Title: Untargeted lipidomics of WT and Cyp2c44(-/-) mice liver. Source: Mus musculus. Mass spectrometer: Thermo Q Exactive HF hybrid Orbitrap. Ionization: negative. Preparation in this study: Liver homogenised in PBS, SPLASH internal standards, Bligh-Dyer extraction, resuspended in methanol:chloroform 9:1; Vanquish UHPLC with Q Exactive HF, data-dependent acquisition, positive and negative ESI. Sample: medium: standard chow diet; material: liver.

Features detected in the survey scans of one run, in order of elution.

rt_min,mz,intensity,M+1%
9.23,626.574,6.6e5,48
9.23,787.757,6.4e5,55
9.23,680.578,4.6e5,-
9.23,1453.263,2.8e5,-
9.23,644.597,2.4e5,-
9.23,874.652,1.9e5,-
9.23,777.768,1.3e5,-
9.25,743.608,1.3e6,44
9.25,1052.770,1.2e6,77
9.25,654.561,9.4e5,65
9.25,656.587,6.1e5,-
9.25,732.577,5.0e5,48
9.25,670.599,4.8e5,48
9.25,681.578,4.7e5,-
9.25,1076.770,4.2e5,-
9.25,618.581,3.6e5,-
9.25,706.563,3.0e5,-
9.25,803.566,2.7e5,-
9.25,819.782,2.3e5,46
9.25,791.787,1.9e5,-
9.25,300.969,1.7e5,-
9.25,1078.781,1.6e5,-
9.25,1008.745,1.5e5,-
9.25,778.563,1.4e5,-
9.25,898.693,1.2e5,-
9.27,786.604,8.5e5,46
9.27,804.577,5.1e5,44
9.27,700.610,3.9e5,53
9.27,1057.748,2.7e5,-
9.27,801.772,2.3e5,-
9.27,812.619,1.8e5,-
9.27,1191.784,1.5e5,-
9.27,855.596,1.2e5,-
9.29,785.648,1.1e6,57
9.29,820.647,7.6e5,-
9.29,211.420,7.1e5,-
9.29,835.648,6.9e5,-
9.29,913.664,6.8e5,-
9.29,763.717,4.9e5,56
9.29,211.426,4.7e5,-
9.29,938.688,4.6e5,-
9.29,715.697,4.3e5,55
9.29,837.650,3.9e5,-
9.29,689.682,3.7e5,-
9.29,211.671,3.5e5,-
9.29,211.677,2.5e5,-
9.29,783.611,2.4e5,-
9.29,1083.765,1.5e5,84
9.31,874.698,1.4e6,58
9.31,1002.753,9.5e5,68
9.31,808.624,7.8e5,52
9.31,976.740,5.6e5,62
9.31,1479.284,4.6e5,96
9.33,761.740,1.5e6,53
9.33,817.803,1.3e6,65
9.33,668.577,1.2e6,57
9.33,914.685,1.1e6,53
9.33,862.656,8.2e5,49
9.33,815.787,7.8e5,56
9.33,733.744,7.8e5,50
9.33,704.620,7.4e5,-
9.33,766.540,6.8e5,-
9.33,1018.743,6.7e5,-
9.33,730.576,6.7e5,-
9.33,757.624,6.4e5,-
9.33,593.588,6.1e5,54
9.33,703.697,4.7e5,55
9.33,696.618,4.5e5,-
9.33,239.060,4.4e5,-
9.33,313.079,4.1e5,25
9.33,984.743,4.0e5,57
9.33,873.828,3.9e5,72
9.33,726.625,3.4e5,-
9.33,1010.758,3.2e5,62
9.33,889.818,2.9e5,87
9.33,903.839,2.9e5,65
9.33,901.859,2.8e5,-
9.33,945.889,2.8e5,-
9.33,854.594,2.6e5,-
9.33,850.562,2.5e5,-
9.33,871.812,2.5e5,-
9.33,913.860,2.3e5,72
9.33,832.786,2.2e5,-
9.33,803.750,2.1e5,-
9.33,745.709,2.1e5,-
9.33,579.573,1.9e5,-
9.33,917.854,1.8e5,-
9.33,919.832,1.8e5,69
9.33,905.858,1.7e5,-
9.33,931.725,1.5e5,-
9.33,961.881,1.5e5,-
9.33,971.901,1.3e5,-
9.33,619.604,1.3e5,-
9.33,959.863,1.2e5,-
9.33,932.874,1.2e5,-
9.33,930.855,1.2e5,-
9.33,943.872,1.2e5,83
9.33,1001.913,1.2e5,-
9.33,988.899,1.1e5,-
9.33,273.098,1.1e5,-
